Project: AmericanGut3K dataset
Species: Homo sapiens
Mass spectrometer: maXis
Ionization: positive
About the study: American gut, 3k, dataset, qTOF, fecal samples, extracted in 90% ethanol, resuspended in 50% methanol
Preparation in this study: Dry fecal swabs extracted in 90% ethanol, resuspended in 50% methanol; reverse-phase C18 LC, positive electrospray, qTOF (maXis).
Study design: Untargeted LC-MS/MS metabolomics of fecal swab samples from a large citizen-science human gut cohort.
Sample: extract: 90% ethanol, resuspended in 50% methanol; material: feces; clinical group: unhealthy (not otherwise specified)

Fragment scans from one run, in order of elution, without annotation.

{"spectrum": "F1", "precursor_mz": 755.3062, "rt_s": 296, "data": [[89.059,83.3],[133.105,83.3],[199.113,100.0],[233.055,81.0],[320.181,78.6],[359.691,81.0],[391.035,92.9],[411.077,73.8],[457.209,78.6],[575.259,83.3],[635.269,83.3],[670.178,76.2],[707.992,81.0],[721.061,90.5]]}

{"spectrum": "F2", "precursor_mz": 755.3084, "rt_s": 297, "data": [[117.068,10.4],[152.983,13.6],[177.121,15.8],[312.141,10.4],[335.180,13.2],[364.175,13.2],[389.133,12.3],[455.232,11.0],[606.367,11.7],[635.263,19.6],[695.282,22.7],[697.291,14.2],[753.440,11.7],[755.312,100.0]]}

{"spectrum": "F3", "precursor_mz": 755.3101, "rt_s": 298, "data": [[107.054,11.9],[145.098,16.7],[315.110,10.7],[363.180,12.2],[413.278,10.4],[573.351,10.4],[575.250,11.9],[635.292,13.4],[695.282,55.2],[696.296,15.5],[697.314,10.2],[714.569,10.7],[716.015,11.0],[755.310,100.0]]}

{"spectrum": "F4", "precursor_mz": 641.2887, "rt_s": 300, "data": [[149.023,9.5],[185.018,9.5],[298.126,10.2],[339.163,13.9],[341.089,11.2],[343.128,100.0],[344.135,12.2],[361.141,18.0],[384.188,13.3],[393.204,24.1],[589.809,11.9],[625.934,10.2],[630.336,9.5],[638.290,11.2]]}

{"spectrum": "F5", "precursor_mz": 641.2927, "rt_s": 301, "data": [[201.147,10.3],[309.273,8.8],[323.173,9.9],[325.177,8.8],[343.066,7.7],[343.129,100.0],[344.140,14.8],[345.117,19.6],[361.140,9.9],[384.168,8.8],[393.213,9.9],[480.178,8.0],[622.034,7.1],[641.292,7.5]]}

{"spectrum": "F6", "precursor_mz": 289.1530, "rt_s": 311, "data": [[116.069,15.6],[134.087,5.5],[145.098,6.4],[186.942,5.3],[229.192,5.7],[242.247,5.7],[251.208,5.0],[268.708,7.6],[285.212,5.5],[289.153,100.0]]}

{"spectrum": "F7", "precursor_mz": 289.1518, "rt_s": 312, "data": [[88.079,6.8],[161.068,7.1],[172.952,6.0],[174.076,9.0],[184.209,7.9],[192.093,12.0],[230.205,8.4],[242.246,12.5],[270.239,5.2],[289.153,100.0]]}

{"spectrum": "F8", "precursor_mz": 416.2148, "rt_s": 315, "data": [[79.060,1.4],[91.044,1.7],[107.085,2.3],[119.086,100.0],[120.089,10.6],[121.093,1.7],[133.064,3.4],[135.080,15.3],[145.098,2.0],[147.066,3.3],[221.152,1.3],[281.140,2.7],[391.144,1.5],[416.214,3.8]]}

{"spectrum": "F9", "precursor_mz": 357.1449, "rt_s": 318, "data": [[139.075,14.4],[161.006,8.9],[185.056,9.8],[200.050,10.8],[213.110,6.9],[221.150,6.6],[223.143,6.9],[285.195,11.1],[314.193,8.2],[322.712,9.5],[332.196,21.0],[333.192,11.1],[341.249,6.9],[357.144,100.0]]}

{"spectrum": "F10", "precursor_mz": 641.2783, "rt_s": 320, "data": [[133.107,8.3],[143.084,10.5],[157.100,12.4],[199.147,49.9],[259.169,12.4],[461.207,7.5],[519.266,8.0],[521.241,19.4],[522.234,6.5],[579.282,14.9],[581.251,23.6],[582.268,12.4],[639.303,44.8],[641.282,100.0]]}

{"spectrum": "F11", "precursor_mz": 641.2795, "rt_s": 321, "data": [[145.100,11.9],[199.147,16.5],[200.149,18.4],[257.192,8.9],[402.198,8.4],[459.239,10.2],[519.259,12.6],[521.235,16.0],[579.280,14.5],[581.248,30.0],[582.262,11.7],[639.229,7.8],[639.296,79.7],[641.280,100.0]]}

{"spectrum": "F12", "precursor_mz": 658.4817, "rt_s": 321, "data": [[115.077,11.1],[117.091,100.0],[175.133,64.8],[176.143,11.1],[233.172,27.5],[291.215,16.2],[292.217,7.9],[349.258,17.9],[407.305,7.7],[517.849,7.3],[620.023,6.8],[655.321,15.8],[656.715,7.0],[658.482,15.4]]}
